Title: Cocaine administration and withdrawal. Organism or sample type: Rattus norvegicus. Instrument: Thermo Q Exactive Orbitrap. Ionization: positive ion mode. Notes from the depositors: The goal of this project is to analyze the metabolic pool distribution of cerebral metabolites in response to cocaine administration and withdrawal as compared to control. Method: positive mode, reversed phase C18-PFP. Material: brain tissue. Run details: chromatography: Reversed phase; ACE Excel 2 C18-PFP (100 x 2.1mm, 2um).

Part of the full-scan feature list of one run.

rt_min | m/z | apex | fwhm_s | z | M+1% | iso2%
3.82 | 206.1 | 6.5e4 | 3 | - | - | -
3.82 | 779.7 | 6.5e4 | 3 | - | - | -
3.82 | 857.6 | 5.4e4 | 3 | - | - | -
3.82 | 952.7 | 4.3e4 | 3 | 1 | 29 | -
3.82 | 818.9 | 2.2e4 | 4 | - | - | -
3.82 | 355.3 | 2.2e4 | 4 | - | - | -
3.82 | 356.2 | 2.2e4 | 2 | - | - | -
3.83 | 104.3 | 4.2e4 | 49 | - | - | -
3.83 | 496.2 | 2.7e4 | 4 | - | - | -
3.83 | 845.9 | 2.2e4 | 2 | - | - | -
3.84 | 157.2 | 4.1e4 | 3 | - | - | -
3.84 | 899.0 | 3.9e4 | 2 | - | - | -
3.84 | 388.2 | 2.8e4 | 3 | - | - | -
3.84 | 892.1 | 2.4e4 | 9 | 1 | 64 | -
3.84 | 352.2 | 1.0e5 | 2 | 1 | 22 | 19
3.84 | 325.3 | 8.3e4 | 3 | 1 | 27 | -
3.84 | 628.3 | 7.8e4 | 3 | 1 | 44 | -
3.84 | 404.1 | 6.6e4 | 3 | - | - | -
3.84 | 621.8 | 5.5e4 | 2 | - | - | -
3.84 | 657.1 | 5.2e4 | 2 | 1 | 44 | -
3.84 | 634.4 | 4.8e4 | 3 | - | - | -
3.84 | 482.5 | 4.6e4 | 3 | - | - | -
3.84 | 630.3 | 4.0e4 | 2 | - | - | -
3.84 | 656.0 | 3.9e4 | 3 | - | - | -
3.84 | 922.0 | 3.2e4 | 2 | 1 | 64 | -
3.84 | 386.2 | 2.8e4 | 5 | - | - | -
3.84 | 631.7 | 2.8e4 | 4 | - | - | -
3.84 | 912.7 | 2.8e4 | 5 | - | - | -
3.84 | 92.5 | 2.8e4 | 3 | - | - | -
3.84 | 548.3 | 2.7e4 | 2 | 1 | 46 | -
3.84 | 712.8 | 2.4e4 | 2 | - | - | -
3.85 | 627.1 | 9.5e4 | 2 | - | - | -
3.85 | 620.9 | 8.2e4 | 2 | - | - | -
3.85 | 619.9 | 8.1e4 | 2 | - | - | -
3.85 | 402.1 | 7.0e4 | 3 | - | - | -
3.85 | 482.2 | 5.9e4 | 3 | 1 | 48 | -
3.85 | 412.2 | 4.8e4 | 3 | - | - | -
3.85 | 622.8 | 4.6e4 | 2 | - | - | -
3.85 | 387.1 | 4.4e4 | 3 | - | - | -
3.85 | 634.9 | 4.4e4 | 3 | - | - | -
3.85 | 400.3 | 4.3e4 | 3 | - | - | -
3.85 | 403.1 | 4.3e4 | 3 | - | - | -
3.85 | 497.1 | 4.0e4 | 2 | - | - | -
3.85 | 405.1 | 4.0e4 | 3 | - | - | -
3.85 | 411.1 | 3.8e4 | 3 | - | - | -
3.85 | 919.5 | 3.5e4 | 2 | 1 | 93 | -
3.85 | 633.5 | 3.5e4 | 3 | - | - | -
3.85 | 331.0 | 3.5e4 | 3 | - | - | -
3.85 | 652.6 | 3.3e4 | 3 | - | - | -
3.85 | 925.9 | 2.9e4 | 3 | - | - | -
3.85 | 754.2 | 2.9e4 | 2 | - | - | -
3.85 | 414.2 | 2.8e4 | 3 | - | - | -
3.85 | 484.7 | 2.8e4 | 4 | - | - | -
3.85 | 978.5 | 2.8e4 | 5 | - | - | -
3.85 | 924.9 | 2.7e4 | 3 | - | - | -
3.85 | 655.5 | 2.6e4 | 4 | - | - | -
3.85 | 850.3 | 2.6e4 | 3 | - | - | -
3.85 | 323.2 | 2.6e4 | 3 | - | - | -
3.85 | 781.7 | 2.4e4 | 2 | - | - | -
3.85 | 924.0 | 2.3e4 | 4 | - | - | -
3.85 | 942.7 | 2.3e4 | 2 | - | - | -
3.85 | 83.0 | 2.1e4 | 17 | - | - | -
3.86 | 472.4 | 9.0e4 | 2 | 1 | 18 | 12
3.86 | 401.1 | 8.9e4 | 3 | - | - | -
3.86 | 879.5 | 7.0e4 | 3 | 1 | 57 | -
3.86 | 491.9 | 6.1e4 | 2 | - | - | -
3.86 | 410.1 | 5.7e4 | 3 | - | - | -
3.86 | 624.0 | 4.4e4 | 2 | - | - | -
3.86 | 492.4 | 3.6e4 | 3 | - | - | -
3.86 | 406.1 | 3.5e4 | 3 | - | - | -
3.86 | 497.9 | 3.3e4 | 2 | 1 | 41 | -
3.86 | 134.3 | 3.3e4 | 4 | - | - | -
3.86 | 413.2 | 3.2e4 | 3 | - | - | -
3.86 | 518.7 | 2.8e4 | 3 | - | - | -
3.86 | 916.9 | 2.7e4 | 3 | - | - | -
3.86 | 931.6 | 2.5e4 | 6 | - | - | -
3.86 | 648.1 | 2.5e4 | 4 | 1 | 46 | -
3.86 | 415.2 | 2.4e4 | 4 | - | - | -
3.86 | 418.1 | 2.3e4 | 4 | - | - | -
3.86 | 653.1 | 2.3e4 | 4 | - | - | -
3.86 | 958.9 | 2.1e4 | 3 | - | - | -
3.86 | 490.0 | 8.1e4 | 3 | - | - | -
3.86 | 619.3 | 3.0e4 | 1 | - | - | -
3.86 | 630.9 | 2.3e4 | 3 | - | - | -
3.86 | 399.1 | 2.3e4 | 3 | - | - | -
3.86 | 392.0 | 2.2e4 | 4 | - | - | -
3.87 | 650.4 | 3.8e4 | 5 | 1 | 66 | -
3.87 | 456.3 | 2.2e4 | 5 | - | - | -
3.88 | 190.1 | 3.1e4 | 10 | - | - | -
3.89 | 977.7 | 2.5e4 | 2 | - | - | -
3.90 | 502.9 | 9.8e4 | 2 | 1 | 39 | -
3.90 | 513.8 | 6.2e4 | 2 | 1 | 49 | -
3.90 | 133.2 | 3.5e4 | 48 | - | - | -
3.91 | 164.1 | 7.7e4 | 7 | - | - | -
3.91 | 494.3 | 5.4e4 | 2 | - | - | -
3.91 | 284.0 | 4.5e4 | 3 | - | - | -
3.91 | 177.0 | 4.4e4 | 55 | - | - | -
3.91 | 160.3 | 3.8e4 | 47 | - | - | -
3.91 | 672.5 | 3.5e4 | 5 | - | - | -
3.91 | 313.1 | 2.8e4 | 5 | - | - | -
3.91 | 975.6 | 2.7e4 | 3 | - | - | -
3.91 | 454.4 | 2.5e4 | 4 | - | - | -
3.91 | 328.3 | 2.3e4 | 6 | - | - | -
3.91 | 159.2 | 6.9e4 | 3 | - | - | -
3.91 | 912.9 | 4.6e4 | 4 | - | - | -
3.91 | 191.2 | 4.0e4 | 5 | - | - | -
3.91 | 274.1 | 3.4e4 | 3 | - | - | -
3.91 | 912.1 | 3.0e4 | 4 | - | - | -
3.91 | 961.0 | 2.8e4 | 3 | 1 | 73 | -
3.91 | 973.1 | 2.3e4 | 4 | - | - | -
3.92 | 217.1 | 7.0e4 | 8 | - | - | -
3.92 | 211.3 | 6.5e4 | 4 | - | - | -
3.92 | 292.9 | 6.1e4 | 3 | - | - | -
3.92 | 969.2 | 4.1e4 | 4 | - | - | -
3.92 | 148.1 | 3.9e4 | 10 | - | - | -
3.92 | 592.6 | 2.6e4 | 3 | - | - | -
3.92 | 972.8 | 2.3e4 | 3 | - | - | -
3.93 | 294.2 | 7.3e4 | 3 | 1 | 29 | 23
3.93 | 904.2 | 4.6e4 | 3 | 1 | 62 | -
3.93 | 179.1 | 3.0e4 | 16 | - | - | -
3.93 | 929.0 | 2.6e4 | 2 | - | - | -
3.93 | 875.6 | 2.5e4 | 3 | - | - | -
3.93 | 154.3 | 2.1e4 | 4 | - | - | -
3.94 | 524.9 | 7.1e4 | 2 | - | - | -
3.94 | 146.3 | 5.5e4 | 9 | - | - | -
3.94 | 526.3 | 5.2e4 | 4 | - | - | -
3.94 | 318.2 | 4.6e4 | 3 | - | - | -
3.94 | 317.2 | 3.8e4 | 3 | - | - | -
3.94 | 516.3 | 3.4e4 | 3 | - | - | -
3.94 | 694.4 | 2.6e4 | 5 | 1 | 42 | -
3.94 | 469.1 | 2.6e4 | 5 | - | - | -
3.94 | 203.1 | 7.2e4 | 3 | - | - | -
3.94 | 535.9 | 5.7e4 | 2 | - | - | -
3.94 | 305.1 | 4.2e4 | 3 | - | - | -
3.94 | 481.4 | 2.7e4 | 2 | - | - | -
3.94 | 898.6 | 2.4e4 | 7 | - | - | -
3.95 | 225.1 | 4.7e4 | 4 | - | - | -
3.95 | 830.7 | 3.4e4 | 4 | 1 | 41 | -
3.95 | 947.6 | 2.3e4 | 5 | - | - | -
3.96 | 86.5 | 3.0e4 | 12 | - | - | -
3.96 | 242.0 | 6.0e4 | 2 | - | - | -
3.96 | 258.1 | 2.3e4 | 4 | - | - | -
3.97 | 548.4 | 4.3e4 | 3 | - | - | -
3.97 | 820.5 | 2.6e4 | 3 | 1 | 55 | -
3.97 | 483.6 | 2.3e4 | 6 | - | - | -
3.98 | 546.9 | 8.1e4 | 2 | - | - | -
3.98 | 538.3 | 5.6e4 | 3 | - | - | -
3.98 | 557.9 | 4.4e4 | 3 | 1 | 25 | -
3.98 | 869.2 | 3.9e4 | 5 | - | - | -
3.99 | 934.6 | 6.9e4 | 3 | - | - | -
3.99 | 298.2 | 5.9e4 | 3 | - | - | -
3.99 | 870.7 | 2.7e4 | 2 | - | - | -
3.99 | 925.5 | 6.5e4 | 4 | 1 | 68 | -
3.99 | 804.1 | 5.1e4 | 4 | - | - | -
3.99 | 933.9 | 5.0e4 | 4 | - | - | -
3.99 | 812.9 | 4.7e4 | 3 | - | - | -
3.99 | 340.3 | 4.6e4 | 4 | 1 | 28 | -
3.99 | 299.3 | 3.8e4 | 3 | - | - | -
3.99 | 952.0 | 2.4e4 | 3 | - | - | -
3.99 | 428.4 | 2.2e4 | 3 | - | - | -
4.00 | 95.4 | 9.6e4 | 2 | - | - | -
4.00 | 861.2 | 4.5e4 | 4 | 1 | 53 | -
4.00 | 937.1 | 3.0e4 | 3 | 1 | 31 | -
4.00 | 635.2 | 2.2e4 | 3 | - | - | -
4.00 | 775.5 | 2.1e4 | 2 | - | - | -
4.01 | 969.9 | 5.9e4 | 2 | - | - | -
4.01 | 812.2 | 4.1e4 | 3 | - | - | -
4.01 | 926.1 | 4.0e4 | 4 | - | - | -
4.01 | 961.5 | 3.8e4 | 2 | 1 | 78 | -
4.01 | 936.8 | 3.6e4 | 3 | - | - | -
4.02 | 560.4 | 5.1e4 | 1 | - | - | -
4.02 | 579.8 | 4.9e4 | 2 | - | - | -
4.02 | 206.9 | 4.7e4 | 12 | - | - | -
4.02 | 391.0 | 4.5e4 | 2 | - | - | -
4.02 | 570.2 | 3.6e4 | 2 | - | - | -
4.02 | 101.2 | 3.5e4 | 49 | - | - | -
4.02 | 971.8 | 2.8e4 | 4 | - | - | -
4.02 | 906.4 | 2.3e4 | 5 | - | - | -
4.02 | 961.9 | 3.5e4 | 4 | - | - | -
4.02 | 569.2 | 3.5e4 | 3 | - | - | -
4.02 | 374.2 | 2.6e4 | 3 | - | - | -
4.02 | 334.1 | 2.3e4 | 4 | - | - | -
4.03 | 176.1 | 3.3e4 | 32 | - | - | -
4.03 | 526.3 | 2.5e4 | 3 | - | - | -
4.04 | 209.0 | 4.3e4 | 18 | - | - | -
4.04 | 900.9 | 2.8e4 | 4 | - | - | -
4.05 | 405.8 | 8.1e4 | 3 | - | - | -
4.05 | 591.0 | 5.7e4 | 2 | 1 | 61 | -
4.05 | 602.0 | 4.5e4 | 3 | - | - | -
4.05 | 582.5 | 4.3e4 | 3 | - | - | -
4.05 | 389.2 | 3.2e4 | 3 | - | - | -
4.05 | 407.2 | 3.1e4 | 2 | - | - | -
4.05 | 241.2 | 2.7e4 | 3 | - | - | -
4.06 | 363.0 | 3.3e4 | 2 | 1 | 33 | -
4.06 | 327.1 | 2.9e4 | 4 | - | - | -
4.06 | 362.1 | 2.7e4 | 4 | - | - | -
4.06 | 896.9 | 2.6e4 | 3 | - | - | -
4.06 | 408.1 | 2.5e4 | 13 | - | - | -
4.06 | 982.8 | 2.4e4 | 2 | - | - | -
4.06 | 948.8 | 2.3e4 | 6 | 1 | 44 | -
